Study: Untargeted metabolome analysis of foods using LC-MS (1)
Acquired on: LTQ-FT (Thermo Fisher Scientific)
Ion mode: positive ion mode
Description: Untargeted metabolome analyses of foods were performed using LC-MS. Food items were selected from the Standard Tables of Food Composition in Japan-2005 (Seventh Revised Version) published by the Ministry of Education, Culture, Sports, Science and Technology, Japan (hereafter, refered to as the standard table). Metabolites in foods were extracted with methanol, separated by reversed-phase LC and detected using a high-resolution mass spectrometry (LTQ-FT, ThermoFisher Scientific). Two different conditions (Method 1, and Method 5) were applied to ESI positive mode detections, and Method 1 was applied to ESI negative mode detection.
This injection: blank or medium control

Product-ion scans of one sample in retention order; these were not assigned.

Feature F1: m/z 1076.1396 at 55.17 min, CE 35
# m/z | Int.
580.5425 | 3953
754.2092 | 7393
823.5320 | 2065
857.6774 | 3037
896.9052 | 7632
899.6602 | 1478
906.1486 | 3030
938.1371 | 10000
953.5685 | 3909
1029.9677 | 1927
1037.2197 | 829
1053.4222 | 1936

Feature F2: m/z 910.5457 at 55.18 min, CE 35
# m/z | Int.
814.5582 | 2488
845.5944 | 3564
891.9495 | 10000

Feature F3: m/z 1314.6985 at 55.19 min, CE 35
# m/z | Int.
757.7947 | 1356
827.5937 | 688
1014.5048 | 787
1134.2576 | 1923
1182.1169 | 10000
1235.0059 | 3481

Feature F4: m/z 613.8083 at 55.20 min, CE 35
# m/z | Int.
287.9393 | 6694
308.1979 | 10000
337.9960 | 3123
368.9171 | 1882
415.4088 | 2195
451.2253 | 3933
452.1982 | 1887
455.0247 | 1109
473.3135 | 1606
517.3868 | 2192
518.9226 | 5640
551.5781 | 4426
567.7376 | 7842
577.1758 | 4233
582.7692 | 9180
584.7963 | 3232
595.0484 | 9434

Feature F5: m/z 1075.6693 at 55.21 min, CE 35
# m/z | Int.
1029.5737 | 9604
1042.8232 | 10000

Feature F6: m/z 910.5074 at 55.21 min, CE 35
# m/z | Int.
419.6716 | 886
451.8323 | 1012
527.8653 | 1385
746.2859 | 867
839.0140 | 1261
851.6504 | 6865
864.1810 | 10000
865.3325 | 4736
890.8807 | 3369

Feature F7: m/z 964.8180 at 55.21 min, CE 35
# m/z | Int.
739.8306 | 3582
852.8322 | 3086
918.5067 | 10000
941.3860 | 6016
947.1807 | 1472
949.4597 | 3213

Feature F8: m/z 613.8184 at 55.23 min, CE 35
# m/z | Int.
313.3289 | 8486
358.1707 | 4089
473.0272 | 6274
481.6755 | 8906
559.0131 | 10000
593.2386 | 3635
596.3477 | 3416

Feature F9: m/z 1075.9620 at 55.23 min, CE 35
# m/z | Int.
416.2556 | 2323
868.7014 | 778
1035.1716 | 1515
1039.5111 | 10000
1042.0585 | 892

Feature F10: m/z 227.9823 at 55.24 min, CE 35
# m/z | Int.
186.9105 | 10000
205.1449 | 393
207.1889 | 551
210.1322 | 1224

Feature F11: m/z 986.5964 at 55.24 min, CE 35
# m/z | Int.
548.1277 | 1206
576.4039 | 905
690.5564 | 1078
713.2913 | 4355
726.0342 | 692
755.0148 | 2935
825.7900 | 9780
859.5480 | 1580
898.9205 | 1589
903.0850 | 435
917.7312 | 5420
943.0461 | 10000
948.1125 | 1293
961.9066 | 6279
968.7498 | 1324

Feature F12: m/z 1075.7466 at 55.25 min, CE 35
# m/z | Int.
832.1093 | 2908
842.5808 | 10000
1038.7710 | 3591

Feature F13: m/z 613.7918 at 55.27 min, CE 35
# m/z | Int.
427.0007 | 1384
455.4886 | 2834
473.0940 | 900
481.2880 | 2749
494.9104 | 2196
547.3720 | 898
553.2711 | 900
570.0030 | 657
576.3101 | 1796
595.9784 | 2131
604.5894 | 10000

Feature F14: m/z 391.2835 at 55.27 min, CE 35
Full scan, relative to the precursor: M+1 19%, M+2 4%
# m/z | Int.
123.0071 | 1323
149.0579 | 10000
149.9715 | 4517
151.0631 | 3108
261.8073 | 1405
280.2216 | 5132
281.1583 | 1121
304.2042 | 818
343.4143 | 8271
346.3178 | 3435
357.0631 | 3977
375.0375 | 7354

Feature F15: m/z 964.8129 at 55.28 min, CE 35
# m/z | Int.
447.2731 | 1914
678.4455 | 1740
731.2302 | 1750
877.8900 | 850
883.6013 | 1381
921.0579 | 2134
928.2098 | 4500
948.0950 | 10000

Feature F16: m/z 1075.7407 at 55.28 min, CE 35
# m/z | Int.
369.6978 | 8223
869.3474 | 2661
942.5698 | 10000
972.8284 | 9512
1055.3774 | 5728
1057.2947 | 7148

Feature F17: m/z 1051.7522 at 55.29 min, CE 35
# m/z | Int.
562.5011 | 10000

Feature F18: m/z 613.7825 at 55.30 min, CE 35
# m/z | Int.
356.1894 | 3596
433.0330 | 2524
455.2389 | 3589
525.6346 | 10000
553.4523 | 1382
595.2950 | 3582
596.2422 | 3796

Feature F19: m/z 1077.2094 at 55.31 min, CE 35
# m/z | Int.
365.3183 | 1771
411.2100 | 4473
525.5402 | 2288
946.7703 | 5737
1048.5182 | 3645
1057.5713 | 10000
1058.7974 | 6445

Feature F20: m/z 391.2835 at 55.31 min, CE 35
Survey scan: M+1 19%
# m/z | Int.
116.8378 | 712
148.8942 | 10000
150.1304 | 4368
152.9966 | 607
166.8964 | 1636
168.0537 | 1603
185.1277 | 727
195.1590 | 2426
213.1129 | 1586
225.2358 | 1284
243.0986 | 1210
260.9438 | 2832
262.0850 | 2378
279.1505 | 6851
280.1428 | 1273
289.0245 | 1060
302.0159 | 862
311.2240 | 1309
318.3650 | 685
321.1834 | 963
330.8031 | 1132
334.3590 | 733
353.9376 | 1545
355.3950 | 931
356.9698 | 5649
362.0534 | 1107
374.1785 | 3645
374.8795 | 1577

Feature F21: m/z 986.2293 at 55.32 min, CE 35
# m/z | Int.
415.7958 | 1497
421.1344 | 464
685.4061 | 4597
754.8005 | 7119
770.3523 | 1498
789.8231 | 2695
811.9028 | 1582
825.4408 | 7646
914.2448 | 4282
918.1602 | 10000
937.2354 | 3430
941.5079 | 4583
955.7025 | 4185
957.4617 | 1431

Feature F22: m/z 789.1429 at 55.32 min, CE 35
# m/z | Int.
341.2233 | 1051
568.3936 | 3694
670.9733 | 1077
713.2528 | 1743
758.3059 | 2664
769.3360 | 10000

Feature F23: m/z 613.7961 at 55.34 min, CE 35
# m/z | Int.
372.2758 | 1289
392.7757 | 5181
430.9422 | 4951
439.2201 | 1630
457.5505 | 1952
505.2327 | 6094
517.4495 | 2437
565.1919 | 1631
568.0654 | 5420
569.1618 | 3921
575.3281 | 1400
577.8334 | 3457
594.8650 | 6050
595.8063 | 10000
597.0853 | 1613
603.7448 | 5537

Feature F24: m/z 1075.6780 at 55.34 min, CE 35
# m/z | Int.
466.1544 | 3948
633.4561 | 10000

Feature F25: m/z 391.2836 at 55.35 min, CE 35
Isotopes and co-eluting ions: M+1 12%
# m/z | Int.
118.0834 | 1383
139.0745 | 886
149.0199 | 9595
149.9042 | 10000
150.9055 | 1779
161.0433 | 495
164.9702 | 808
167.1378 | 5220
167.8423 | 1037
185.1726 | 1566
193.0500 | 674
197.0018 | 2756
227.1230 | 886
279.0569 | 5464
279.9500 | 6089
285.1837 | 809
294.3480 | 542
305.1332 | 1284
325.3058 | 2607
338.8835 | 1018
343.0157 | 6616
343.6829 | 442
346.4179 | 1466
356.8095 | 2214
357.4186 | 2316
374.2934 | 2693
375.2686 | 409

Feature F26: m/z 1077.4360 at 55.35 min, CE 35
# m/z | Int.
512.3127 | 4304
831.0623 | 1893
998.9114 | 2947
1038.8708 | 3132
1058.9630 | 6265
1059.8529 | 5186
1062.4211 | 10000
1074.1449 | 3418

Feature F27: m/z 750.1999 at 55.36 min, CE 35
# m/z | Int.
411.4005 | 1525
581.7838 | 5430
689.6580 | 6050
723.1983 | 10000
731.6624 | 7886

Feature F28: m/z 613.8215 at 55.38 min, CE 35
# m/z | Int.
333.0797 | 8467
594.8806 | 10000

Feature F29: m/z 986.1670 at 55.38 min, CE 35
# m/z | Int.
323.2691 | 10000
924.5248 | 9951

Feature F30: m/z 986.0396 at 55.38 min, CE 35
# m/z | Int.
402.0483 | 706
420.3197 | 2030
786.7673 | 3640
831.8708 | 834
844.7375 | 3223
859.6222 | 1538
944.0491 | 995
953.9253 | 969
969.5831 | 10000
970.3661 | 2164
973.2046 | 644
